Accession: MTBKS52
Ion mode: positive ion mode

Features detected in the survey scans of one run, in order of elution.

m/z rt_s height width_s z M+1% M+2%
102.511 798 4.1e0 10 - - -
145.957 798 2.4e1 4 - - -
126.970 798 6.1e0 5 - - -
682.127 798 3.0e0 4 - - -
110.970 799 4.1e0 3 - - -
505.263 799 2.1e1 5 - - -
142.994 799 1.7e1 5 - - -
282.906 799 1.0e1 3 - - -
313.268 799 7.1e0 6 - - -
526.433 799 6.1e0 6 - - -
103.957 799 3.0e0 4 - - -
537.201 800 1.4e1 5 - - -
300.987 800 9.1e0 3 - - -
243.893 800 3.4e1 6 - - -
302.986 800 1.7e1 6 - - -
101.508 801 9.1e0 6 - - -
447.250 801 3.3e1 6 - - -
125.969 801 1.0e1 3 - - -
114.015 801 9.1e0 5 - - -
187.991 802 5.1e0 3 - - -
158.966 803 2.8e1 6 - - -
290.615 803 1.3e1 5 - - -
304.973 803 5.1e0 6 - - -
241.884 803 2.6e1 4 - - -
125.974 803 1.3e1 3 - - -
161.972 803 1.0e1 4 - - -
113.968 804 3.3e1 16 - - -
142.991 804 1.8e1 4 - - -
112.519 805 3.0e1 10 - - -
101.008 805 8.0e0 3 - - -
146.993 805 5.1e0 4 - - -
111.983 806 9.6e0 5 - - -
482.401 806 9.1e0 4 - - -
270.102 806 2.2e1 20 - - -
541.201 806 1.2e1 5 - - -
578.204 806 8.1e0 7 - - -
630.559 806 3.0e0 5 - - -
103.955 807 4.1e0 3 - - -
241.890 807 3.2e1 14 - - -
505.264 807 1.7e1 7 - - -
144.991 807 1.4e1 4 - - -
259.915 807 5.9e0 2 - - -
137.968 808 1.7e1 6 - - -
302.984 808 2.2e1 3 - - -
245.878 809 1.6e1 4 - - -
128.956 809 1.2e1 7 - - -
117.966 809 1.0e1 3 - - -
242.890 809 7.7e0 6 - - -
483.276 810 1.4e1 4 - - -
101.510 810 1.2e1 9 - - -
243.888 810 3.4e1 12 - - -
165.986 810 2.5e1 4 - - -
142.991 810 1.5e1 5 - - -
536.185 810 1.0e1 6 - - -
158.965 811 2.9e1 6 - - -
312.273 811 2.6e1 3 - - -
128.953 811 1.6e1 4 - - -
141.989 811 3.5e1 5 - - -
834.613 811 3.0e0 4 - - -
101.013 812 9.1e0 6 - - -
101.072 812 2.1e1 5 - - -
183.966 812 6.3e0 7 - - -
338.355 812 6.1e0 4 - - -
100.016 813 1.6e1 5 - - -
537.194 813 9.8e0 3 - - -
100.959 813 8.1e0 3 - - -
101.965 813 4.9e0 5 - - -
580.597 813 4.1e0 3 - - -
658.528 814 9.1e0 4 - - -
102.130 814 9.1e0 3 - - -
245.886 814 1.3e1 4 - - -
108.022 814 5.1e0 4 - - -
474.277 814 3.0e0 5 - - -
145.957 815 1.9e1 4 - - -
505.256 815 1.8e1 3 - - -
101.007 815 8.1e0 5 - - -
151.974 815 4.1e0 6 - - -
125.971 815 1.2e1 5 - - -
108.971 815 5.1e0 3 - - -
312.268 816 2.4e1 3 - - -
158.013 816 6.1e0 5 - - -
115.965 816 2.9e1 3 - - -
117.961 816 1.3e1 3 - - -
165.992 817 2.4e1 10 - - -
223.994 817 2.8e1 20 - - -
113.965 817 2.5e1 10 - - -
448.282 817 7.1e0 5 - - -
138.987 818 1.8e1 4 - - -
473.262 818 5.1e0 8 - - -
273.164 818 5.1e0 7 - - -
101.074 818 1.7e1 6 - - -
313.912 818 1.4e1 6 - - -
149.955 818 6.6e0 3 - - -
111.638 818 4.1e0 4 - - -
539.192 819 1.8e1 5 - - -
302.983 819 1.4e1 3 - - -
101.509 819 1.1e1 7 - - -
185.988 819 6.1e0 5 - - -
112.518 820 3.6e1 59 - - -
141.000 820 3.0e1 8 - - -
